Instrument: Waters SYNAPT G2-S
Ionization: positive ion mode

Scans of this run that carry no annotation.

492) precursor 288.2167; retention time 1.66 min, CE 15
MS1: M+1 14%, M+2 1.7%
84.074; 0.079 | 85.021; 1.000 | 86.025; 0.065 | 87.028; 0.038 | 144.096; 0.211 | 146.075; 0.042 | 229.140; 0.157 | 288.217; 0.689

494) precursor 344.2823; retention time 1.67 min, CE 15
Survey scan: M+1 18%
84.082; 0.049 | 85.021; 0.829 | 95.079; 0.063 | 144.096; 0.310 | 145.099; 0.098 | 157.049; 0.036 | 183.170; 0.097 | 184.084; 0.026 | 204.056; 0.061 | 222.074; 0.030 | 226.216; 0.030 | 227.167; 0.037 | 242.165; 0.031 | 266.965; 0.045 | 285.199; 0.071 | 285.205; 0.111 | 286.211; 0.038 | 287.148; 0.038 | 287.188; 0.027 | 315.082; 0.036 | 344.282; 1.000

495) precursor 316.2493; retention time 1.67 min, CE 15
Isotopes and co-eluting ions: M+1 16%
69.028; 0.031 | 85.021; 1.000 | 98.055; 0.048 | 144.095; 0.195 | 152.916; 0.054 | 155.135; 0.092 | 173.151; 0.065 | 190.081; 0.068 | 196.124; 0.036 | 198.916; 0.032 | 216.853; 0.045 | 218.136; 0.079 | 226.217; 0.048 | 243.040; 0.079 | 247.101; 0.046 | 257.175; 0.168 | 258.174; 0.047 | 301.751; 0.037 | 316.250; 0.745

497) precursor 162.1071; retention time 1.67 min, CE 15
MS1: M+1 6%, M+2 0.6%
60.073; 0.033 | 85.021; 0.262 | 90.045; 0.023 | 102.084; 0.418 | 103.032; 0.360 | 103.088; 0.017 | 104.034; 0.029 | 125.840; 0.013 | 162.107; 1.000

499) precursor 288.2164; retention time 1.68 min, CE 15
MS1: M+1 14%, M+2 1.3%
85.021; 1.000 | 86.024; 0.049 | 86.027; 0.031 | 109.093; 0.069 | 127.107; 0.056 | 144.094; 0.145 | 198.051; 0.040 | 220.175; 0.032 | 229.140; 0.108 | 233.284; 0.038 | 288.215; 0.865

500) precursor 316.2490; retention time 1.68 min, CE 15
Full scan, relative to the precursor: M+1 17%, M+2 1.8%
60.075; 0.110 | 71.079; 0.106 | 85.021; 1.000 | 86.026; 0.055 | 95.080; 0.088 | 108.074; 0.103 | 135.062; 0.134 | 144.097; 0.238 | 145.185; 0.033 | 156.141; 0.042 | 196.091; 0.037 | 202.792; 0.053 | 205.155; 0.035 | 217.027; 0.033 | 233.125; 0.051 | 249.025; 0.037 | 253.944; 0.046 | 257.172; 0.066 | 260.929; 0.046 | 304.184; 0.040 | 316.249; 0.709

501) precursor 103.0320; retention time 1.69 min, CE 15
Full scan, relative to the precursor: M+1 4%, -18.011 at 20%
66.853; 1.000

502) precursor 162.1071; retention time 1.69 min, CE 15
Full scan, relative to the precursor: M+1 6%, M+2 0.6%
60.074; 0.024 | 77.032; 0.013 | 85.022; 0.275 | 86.024; 0.016 | 102.084; 0.387 | 103.032; 0.332 | 103.090; 0.013 | 162.106; 1.000

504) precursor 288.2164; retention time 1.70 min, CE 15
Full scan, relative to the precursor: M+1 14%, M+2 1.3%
60.075; 0.040 | 84.074; 0.100 | 85.022; 1.000 | 114.996; 0.037 | 127.105; 0.040 | 144.095; 0.187 | 186.086; 0.040 | 203.128; 0.038 | 229.121; 0.059 | 229.140; 0.112 | 230.144; 0.031 | 288.215; 0.686

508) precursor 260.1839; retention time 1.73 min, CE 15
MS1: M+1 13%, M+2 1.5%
84.074; 0.042 | 85.021; 1.000 | 86.025; 0.038 | 144.095; 0.157 | 201.107; 0.116 | 260.184; 0.337

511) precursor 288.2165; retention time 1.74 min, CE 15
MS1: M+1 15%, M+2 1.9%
85.021; 1.000 | 89.051; 0.030 | 109.092; 0.030 | 109.096; 0.033 | 127.105; 0.124 | 144.098; 0.119 | 174.098; 0.035 | 182.062; 0.043 | 184.164; 0.034 | 185.165; 0.035 | 214.820; 0.078 | 215.789; 0.074 | 229.141; 0.082 | 242.164; 0.060 | 250.963; 0.058 | 288.217; 0.672

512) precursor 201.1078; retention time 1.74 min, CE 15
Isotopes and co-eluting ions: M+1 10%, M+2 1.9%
85.019; 0.875 | 102.081; 0.447 | 102.084; 1.000 | 164.098; 0.662 | 183.204; 0.447

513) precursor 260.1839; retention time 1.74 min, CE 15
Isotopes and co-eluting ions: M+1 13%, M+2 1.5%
84.074; 0.032 | 85.021; 1.000 | 86.026; 0.056 | 144.096; 0.142 | 201.108; 0.095 | 260.185; 0.397

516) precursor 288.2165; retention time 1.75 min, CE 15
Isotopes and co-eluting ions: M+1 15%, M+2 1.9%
59.948; 0.244 | 76.931; 0.151 | 84.075; 0.172 | 85.022; 1.000 | 86.024; 0.178 | 119.052; 0.092 | 134.092; 0.086 | 141.143; 0.056 | 144.095; 0.148 | 146.071; 0.068 | 146.117; 0.071 | 155.081; 0.101 | 164.078; 0.089 | 167.070; 0.098 | 210.873; 0.089 | 228.921; 0.059 | 229.138; 0.151 | 246.171; 0.065 | 250.968; 0.068 | 263.208; 0.146 | 277.714; 0.071 | 288.215; 0.689

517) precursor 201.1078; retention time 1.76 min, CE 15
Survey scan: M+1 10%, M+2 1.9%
85.020; 0.254 | 102.082; 1.000 | 129.036; 0.283 | 129.131; 0.349 | 173.079; 0.413 | 183.032; 0.378

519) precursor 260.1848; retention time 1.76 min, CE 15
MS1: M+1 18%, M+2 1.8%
84.074; 0.046 | 85.021; 1.000 | 86.025; 0.047 | 144.096; 0.142 | 201.108; 0.088 | 260.184; 0.391

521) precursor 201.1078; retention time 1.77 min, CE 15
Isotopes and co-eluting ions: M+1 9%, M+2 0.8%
85.023; 0.788 | 112.107; 0.635 | 119.104; 0.227 | 158.089; 1.000 | 170.092; 0.348 | 178.868; 0.955

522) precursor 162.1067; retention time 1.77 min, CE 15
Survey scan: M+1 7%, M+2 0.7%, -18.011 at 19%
85.019; 0.132 | 85.024; 0.167 | 94.058; 0.058 | 102.083; 0.280 | 102.087; 0.110 | 103.032; 0.276 | 110.052; 0.048 | 120.071; 0.041 | 124.104; 0.038 | 148.084; 0.086 | 158.104; 0.053 | 162.107; 1.000

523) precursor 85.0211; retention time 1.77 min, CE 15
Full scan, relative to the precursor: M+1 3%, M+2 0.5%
71.622; 1.000

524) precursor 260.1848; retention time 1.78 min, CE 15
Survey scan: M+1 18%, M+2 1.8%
84.073; 0.041 | 85.021; 1.000 | 86.025; 0.046 | 144.096; 0.125 | 201.109; 0.093 | 260.184; 0.357

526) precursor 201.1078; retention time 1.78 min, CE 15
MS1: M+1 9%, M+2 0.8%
84.073; 1.000 | 85.021; 0.712 | 112.103; 0.475 | 129.130; 0.407 | 161.093; 0.356

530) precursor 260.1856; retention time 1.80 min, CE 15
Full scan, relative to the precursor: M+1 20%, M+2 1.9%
85.021; 1.000 | 86.025; 0.057 | 144.095; 0.183 | 201.108; 0.099 | 260.185; 0.434

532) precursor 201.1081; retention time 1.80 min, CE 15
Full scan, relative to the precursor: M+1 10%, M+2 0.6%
85.019; 0.547 | 107.952; 0.575 | 152.057; 0.745 | 188.038; 1.000

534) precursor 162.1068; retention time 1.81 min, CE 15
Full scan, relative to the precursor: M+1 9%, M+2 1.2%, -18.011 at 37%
70.046; 0.204 | 102.084; 0.921 | 103.031; 0.668 | 134.088; 0.194 | 162.107; 1.000

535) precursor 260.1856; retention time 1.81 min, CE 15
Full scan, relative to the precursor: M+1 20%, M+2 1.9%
85.021; 1.000 | 86.024; 0.040 | 144.096; 0.142 | 201.108; 0.084 | 260.184; 0.402

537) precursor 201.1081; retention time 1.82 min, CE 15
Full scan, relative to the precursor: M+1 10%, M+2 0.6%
85.022; 1.000 | 85.042; 0.149 | 111.049; 0.139 | 118.056; 0.166 | 124.109; 0.326 | 130.825; 0.178 | 142.995; 0.228 | 162.097; 0.168

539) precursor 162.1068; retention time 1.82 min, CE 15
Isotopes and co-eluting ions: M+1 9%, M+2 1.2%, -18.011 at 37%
85.021; 0.358 | 102.083; 0.658 | 103.031; 0.549 | 103.035; 0.609 | 104.034; 0.261 | 118.083; 0.377 | 153.132; 0.358 | 162.106; 1.000 | 162.110; 0.366

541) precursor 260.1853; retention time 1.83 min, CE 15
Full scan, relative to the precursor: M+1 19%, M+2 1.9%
84.074; 0.037 | 85.021; 1.000 | 86.025; 0.049 | 144.095; 0.200 | 201.107; 0.081 | 260.184; 0.381

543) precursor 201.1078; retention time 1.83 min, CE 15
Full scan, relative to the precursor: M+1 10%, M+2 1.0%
85.021; 1.000 | 156.078; 0.252 | 159.055; 0.171 | 161.088; 0.304 | 185.105; 0.270

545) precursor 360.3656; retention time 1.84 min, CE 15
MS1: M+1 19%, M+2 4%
91.048; 0.135 | 107.079; 0.011 | 131.013; 0.012 | 209.150; 0.010 | 268.299; 0.328 | 269.303; 0.069 | 269.310; 0.017 | 270.247; 0.011 | 270.305; 0.010 | 271.939; 0.010 | 325.987; 0.017 | 333.341; 0.021 | 360.367; 1.000

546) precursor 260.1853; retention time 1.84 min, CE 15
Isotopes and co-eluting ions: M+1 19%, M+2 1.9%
84.074; 0.045 | 85.021; 1.000 | 86.025; 0.050 | 129.072; 0.033 | 144.096; 0.141 | 201.108; 0.085 | 260.184; 0.426

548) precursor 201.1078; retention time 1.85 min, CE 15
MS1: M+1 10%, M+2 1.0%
85.021; 1.000 | 112.109; 0.268 | 154.672; 0.235 | 156.765; 0.089 | 157.079; 0.131

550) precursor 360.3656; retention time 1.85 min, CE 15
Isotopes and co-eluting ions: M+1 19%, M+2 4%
58.058; 0.015 | 91.046; 0.102 | 92.051; 0.014 | 115.045; 0.016 | 173.125; 0.011 | 237.069; 0.009 | 268.298; 0.313 | 269.302; 0.069 | 323.969; 0.013 | 336.385; 0.016 | 360.366; 1.000

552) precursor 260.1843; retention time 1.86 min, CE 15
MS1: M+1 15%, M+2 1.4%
84.074; 0.057 | 85.021; 1.000 | 86.025; 0.049 | 144.096; 0.164 | 201.107; 0.096 | 260.184; 0.375

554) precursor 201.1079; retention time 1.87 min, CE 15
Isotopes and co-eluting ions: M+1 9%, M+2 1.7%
85.020; 0.929 | 112.105; 0.428 | 160.079; 0.268 | 171.059; 0.393 | 185.065; 1.000

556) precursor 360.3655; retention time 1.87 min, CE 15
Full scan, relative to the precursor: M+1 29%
91.048; 0.076 | 255.116; 0.016 | 268.298; 0.479 | 269.297; 0.050 | 357.998; 0.015 | 360.365; 1.000

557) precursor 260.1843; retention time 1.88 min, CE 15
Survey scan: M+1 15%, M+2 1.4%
84.074; 0.039 | 85.021; 1.000 | 86.025; 0.052 | 144.096; 0.237 | 201.110; 0.062 | 260.182; 0.364

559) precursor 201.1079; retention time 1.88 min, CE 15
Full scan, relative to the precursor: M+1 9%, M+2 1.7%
84.074; 0.404 | 85.022; 1.000 | 98.090; 0.295 | 123.074; 0.132 | 129.131; 0.404 | 131.080; 0.769 | 160.082; 0.225 | 185.046; 0.225

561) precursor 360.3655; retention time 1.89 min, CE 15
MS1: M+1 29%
91.047; 0.111 | 119.076; 0.018 | 256.145; 0.011 | 268.297; 0.311 | 269.300; 0.087 | 293.202; 0.018 | 328.968; 0.012 | 360.366; 1.000

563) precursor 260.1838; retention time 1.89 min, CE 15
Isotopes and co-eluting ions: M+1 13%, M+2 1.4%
84.073; 0.073 | 85.021; 1.000 | 86.025; 0.048 | 99.073; 0.038 | 144.096; 0.208 | 201.108; 0.126 | 260.185; 0.360

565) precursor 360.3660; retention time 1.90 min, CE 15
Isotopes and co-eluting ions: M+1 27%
91.047; 0.161 | 268.298; 0.482 | 269.297; 0.015 | 269.306; 0.037 | 287.248; 0.015 | 295.218; 0.016 | 360.366; 1.000

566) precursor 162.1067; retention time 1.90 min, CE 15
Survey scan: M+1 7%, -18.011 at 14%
102.085; 0.216 | 103.030; 0.933 | 107.042; 0.595 | 120.072; 0.189 | 130.021; 0.257 | 162.108; 1.000

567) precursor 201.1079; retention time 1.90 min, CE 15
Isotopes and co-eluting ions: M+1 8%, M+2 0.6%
84.075; 0.241 | 104.042; 0.215 | 112.105; 1.000 | 129.060; 0.152 | 129.133; 0.206 | 138.945; 0.186 | 142.097; 0.241 | 158.067; 0.501 | 168.058; 0.501 | 184.059; 0.197 | 185.080; 0.277

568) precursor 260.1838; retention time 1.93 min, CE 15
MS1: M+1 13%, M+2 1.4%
71.077; 0.064 | 84.075; 0.053 | 85.021; 1.000 | 86.026; 0.044 | 87.028; 0.055 | 121.095; 0.048 | 144.095; 0.281 | 145.098; 0.076 | 201.108; 0.109 | 241.264; 0.057 | 260.185; 0.539

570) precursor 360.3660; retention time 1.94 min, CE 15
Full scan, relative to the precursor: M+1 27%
91.046; 0.121 | 180.157; 0.016 | 268.298; 0.399 | 269.303; 0.141 | 270.306; 0.019 | 343.242; 0.013 | 360.365; 1.000

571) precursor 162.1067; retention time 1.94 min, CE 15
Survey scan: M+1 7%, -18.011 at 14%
102.083; 0.499 | 104.036; 0.201 | 121.069; 0.357 | 146.030; 0.476 | 162.105; 1.000

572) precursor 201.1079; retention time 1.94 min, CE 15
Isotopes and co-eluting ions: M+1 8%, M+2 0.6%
84.075; 0.299 | 85.020; 1.000 | 112.106; 0.701 | 129.130; 0.470 | 149.082; 0.539 | 154.058; 0.333 | 162.061; 0.162 | 170.076; 0.385 | 185.113; 0.162

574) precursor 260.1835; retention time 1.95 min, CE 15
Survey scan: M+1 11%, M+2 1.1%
84.074; 0.071 | 85.022; 1.000 | 86.025; 0.070 | 94.036; 0.037 | 130.079; 0.039 | 144.094; 0.079 | 166.121; 0.030 | 201.107; 0.098 | 257.099; 0.073 | 260.185; 0.360

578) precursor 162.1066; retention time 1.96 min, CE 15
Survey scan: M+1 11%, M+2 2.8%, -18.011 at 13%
60.073; 0.239 | 102.085; 1.000 | 103.028; 0.321 | 118.059; 0.261 | 119.076; 0.224 | 146.054; 0.112 | 153.866; 0.418 | 162.106; 0.146 | 162.109; 0.316

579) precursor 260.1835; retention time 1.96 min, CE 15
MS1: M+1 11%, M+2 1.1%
84.073; 0.064 | 85.021; 1.000 | 86.026; 0.046 | 144.096; 0.209 | 170.064; 0.031 | 201.103; 0.057 | 201.108; 0.076 | 205.072; 0.036 | 243.157; 0.045 | 260.184; 0.438

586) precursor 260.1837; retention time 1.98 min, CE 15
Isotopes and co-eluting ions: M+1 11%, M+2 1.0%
84.074; 0.035 | 85.021; 1.000 | 144.096; 0.299 | 147.031; 0.036 | 147.071; 0.043 | 188.994; 0.042 | 198.089; 0.040 | 201.108; 0.104 | 260.184; 0.246

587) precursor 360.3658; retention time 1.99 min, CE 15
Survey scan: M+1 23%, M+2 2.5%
91.048; 0.133 | 111.037; 0.018 | 135.107; 0.012 | 144.098; 0.011 | 212.163; 0.010 | 214.122; 0.010 | 247.124; 0.017 | 268.297; 0.294 | 269.292; 0.010 | 269.302; 0.043 | 270.236; 0.010 | 337.411; 0.019 | 360.365; 1.000

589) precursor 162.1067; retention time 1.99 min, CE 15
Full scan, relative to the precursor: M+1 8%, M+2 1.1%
85.019; 0.253 | 102.083; 0.470 | 103.949; 0.253 | 108.074; 0.229 | 135.074; 0.193 | 162.106; 1.000

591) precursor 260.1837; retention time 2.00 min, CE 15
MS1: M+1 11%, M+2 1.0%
84.079; 0.037 | 85.022; 1.000 | 86.022; 0.034 | 86.029; 0.045 | 143.102; 0.036 | 144.096; 0.277 | 198.933; 0.061 | 201.108; 0.079 | 260.184; 0.376

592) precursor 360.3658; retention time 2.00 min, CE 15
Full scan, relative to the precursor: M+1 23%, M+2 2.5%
91.047; 0.098 | 133.078; 0.012 | 134.089; 0.012 | 258.081; 0.012 | 268.298; 0.378 | 269.293; 0.032 | 269.303; 0.023 | 280.230; 0.015 | 360.366; 1.000

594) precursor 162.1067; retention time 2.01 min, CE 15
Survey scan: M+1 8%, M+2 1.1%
77.031; 0.222 | 103.032; 0.244 | 118.078; 0.244 | 122.076; 0.389 | 128.147; 1.000 | 162.103; 0.132 | 162.109; 0.269

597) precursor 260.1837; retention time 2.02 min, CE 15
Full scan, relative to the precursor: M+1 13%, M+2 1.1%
84.072; 0.031 | 85.021; 1.000 | 129.072; 0.054 | 144.096; 0.163 | 201.070; 0.041 | 201.106; 0.051 | 205.806; 0.083 | 243.130; 0.031 | 260.183; 0.233

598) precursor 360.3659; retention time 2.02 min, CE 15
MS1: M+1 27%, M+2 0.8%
66.075; 0.012 | 81.062; 0.013 | 91.048; 0.151 | 95.075; 0.020 | 222.992; 0.017 | 234.073; 0.012 | 257.134; 0.010 | 268.298; 0.331 | 269.300; 0.096 | 281.796; 0.013 | 284.127; 0.010 | 303.153; 0.011 | 344.148; 0.010 | 360.365; 1.000

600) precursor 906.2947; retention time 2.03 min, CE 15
73.039; 0.148 | 147.059; 0.183 | 207.028; 0.418 | 208.027; 0.109 | 221.078; 0.296 | 221.082; 0.237 | 266.997; 0.329 | 272.033; 0.092 | 281.049; 0.593 | 282.049; 0.077 | 341.019; 0.931 | 342.021; 0.285 | 343.021; 0.081 | 355.071; 1.000 | 356.072; 0.371 | 400.987; 0.166 | 415.041; 0.141 | 429.097; 0.661 | 430.096; 0.169 | 430.105; 0.150 | 431.097; 0.130 | 906.297; 0.659

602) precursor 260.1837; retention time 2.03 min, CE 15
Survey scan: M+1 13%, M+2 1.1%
84.075; 0.044 | 85.021; 1.000 | 99.073; 0.057 | 117.086; 0.044 | 120.063; 0.044 | 144.095; 0.207 | 156.877; 0.047 | 191.067; 0.034 | 201.108; 0.117 | 241.136; 0.054 | 244.134; 0.034 | 260.182; 0.377
